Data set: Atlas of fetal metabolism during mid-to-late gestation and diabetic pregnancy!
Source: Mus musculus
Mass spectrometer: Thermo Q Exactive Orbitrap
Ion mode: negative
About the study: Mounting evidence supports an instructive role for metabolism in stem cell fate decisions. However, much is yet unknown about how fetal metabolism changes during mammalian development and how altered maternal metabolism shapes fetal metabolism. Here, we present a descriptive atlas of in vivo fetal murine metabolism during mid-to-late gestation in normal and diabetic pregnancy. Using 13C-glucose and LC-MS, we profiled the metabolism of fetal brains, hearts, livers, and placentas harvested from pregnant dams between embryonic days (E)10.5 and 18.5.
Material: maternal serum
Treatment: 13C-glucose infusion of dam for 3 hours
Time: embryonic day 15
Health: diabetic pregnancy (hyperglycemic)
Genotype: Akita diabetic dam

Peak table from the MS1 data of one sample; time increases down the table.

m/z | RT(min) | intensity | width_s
130.9556 | 6.71 | 1.4e5 | 15
139.0416 | 6.71 | 1.4e5 | 32
202.9962 | 6.71 | 1.2e5 | 16
285.0441 | 6.71 | 1.1e5 | 12
273.1000 | 6.71 | 1.1e5 | 16
168.0169 | 6.71 | 9.3e4 | 19
272.0533 | 6.71 | 9.0e4 | 19
252.9401 | 6.71 | 9.0e4 | 12
238.0058 | 6.71 | 8.8e4 | 9
211.9300 | 6.71 | 8.7e4 | 12
138.0383 | 6.71 | 8.6e4 | 35
232.9232 | 6.71 | 8.5e4 | 9
329.9212 | 6.71 | 8.4e4 | 9
213.0757 | 6.71 | 7.6e4 | 25
282.1182 | 6.71 | 7.3e4 | 25
188.0915 | 6.71 | 7.1e4 | 22
269.0136 | 6.71 | 6.7e4 | 16
361.9730 | 6.71 | 5.7e4 | 22
212.0549 | 6.71 | 5.3e4 | 12
178.0705 | 6.71 | 5.1e4 | 29
132.9526 | 6.71 | 5.1e4 | 12
289.9949 | 6.71 | 4.9e4 | 35
133.0126 | 6.71 | 4.8e4 | 41
203.0913 | 6.71 | 4.7e4 | 16
120.0109 | 6.71 | 4.5e4 | 22
203.0550 | 6.71 | 4.5e4 | 28
229.0703 | 6.71 | 4.3e4 | 88
648.1407 | 6.71 | 4.0e4 | 12
132.8662 | 6.71 | 4.0e4 | 22
226.9949 | 6.71 | 3.5e4 | 22
74.9603 | 6.71 | 3.2e4 | 16
160.0234 | 6.71 | 3.1e4 | 19
283.0286 | 6.76 | 4.7e5 | 16
319.0048 | 6.76 | 4.6e5 | 28
308.0975 | 6.76 | 4.2e5 | 16
286.1227 | 6.76 | 4.0e5 | 22
245.0421 | 6.76 | 3.6e5 | 31
247.0924 | 6.76 | 3.5e5 | 15
170.8317 | 6.76 | 3.3e5 | 37
114.0292 | 6.76 | 3.0e5 | 28
168.8346 | 6.76 | 2.3e5 | 34
223.0669 | 6.76 | 2.1e5 | 19
181.0703 | 6.76 | 2.1e5 | 29
250.0920 | 6.76 | 1.9e5 | 25
321.0019 | 6.76 | 1.8e5 | 25
152.8820 | 6.76 | 1.8e5 | 31
218.9394 | 6.76 | 1.7e5 | 28
361.0051 | 6.76 | 1.5e5 | 19
158.0321 | 6.76 | 1.4e5 | 28
257.0532 | 6.76 | 1.4e5 | 25
160.0598 | 6.76 | 1.4e5 | 19
282.0323 | 6.76 | 1.3e5 | 12
306.0116 | 6.76 | 1.2e5 | 34
318.0083 | 6.76 | 1.2e5 | 25
283.1126 | 6.76 | 1.2e5 | 19
316.0789 | 6.76 | 1.2e5 | 15
220.9361 | 6.76 | 1.0e5 | 28
201.0753 | 6.76 | 9.9e4 | 19
286.0688 | 6.76 | 9.9e4 | 19
98.9545 | 6.76 | 9.6e4 | 28
313.0554 | 6.76 | 9.3e4 | 22
224.0010 | 6.76 | 9.2e4 | 22
293.0535 | 6.76 | 9.0e4 | 16
174.8275 | 6.76 | 8.5e4 | 25
225.0641 | 6.76 | 8.3e4 | 15
291.0824 | 6.76 | 8.3e4 | 12
290.0872 | 6.76 | 8.1e4 | 12
214.0476 | 6.76 | 7.6e4 | 12
239.1136 | 6.76 | 7.5e4 | 22
362.9544 | 6.76 | 7.2e4 | 15
72.9416 | 6.76 | 7.0e4 | 12
210.8407 | 6.76 | 6.8e4 | 28
154.8791 | 6.76 | 6.7e4 | 28
236.0762 | 6.76 | 6.3e4 | 12
308.9292 | 6.76 | 6.0e4 | 19
216.0859 | 6.76 | 5.3e4 | 19
140.0084 | 6.76 | 5.2e4 | 13
281.0866 | 6.76 | 5.0e4 | 16
259.1174 | 6.76 | 4.9e4 | 16
348.0857 | 6.76 | 4.6e4 | 22
242.1021 | 6.76 | 4.6e4 | 82
335.9803 | 6.76 | 4.5e4 | 16
256.1124 | 6.76 | 4.2e4 | 16
329.1228 | 6.76 | 4.1e4 | 64
127.0748 | 6.76 | 3.7e4 | 22
231.0859 | 6.76 | 3.5e4 | 22
169.8325 | 6.76 | 3.5e4 | 22
248.0531 | 6.81 | 4.4e5 | 34
96.9581 | 6.81 | 2.7e5 | 31
96.9426 | 6.81 | 2.2e5 | 31
96.9788 | 6.81 | 2.2e5 | 25
323.0776 | 6.81 | 1.8e5 | 22
150.8849 | 6.81 | 1.6e5 | 31
96.9941 | 6.81 | 1.4e5 | 31
147.0394 | 6.81 | 1.3e5 | 22
176.0079 | 6.81 | 1.1e5 | 13
351.0559 | 6.81 | 1.0e5 | 19
306.0987 | 6.81 | 9.9e4 | 16
233.0768 | 6.81 | 8.9e4 | 22
364.9522 | 6.81 | 8.3e4 | 12
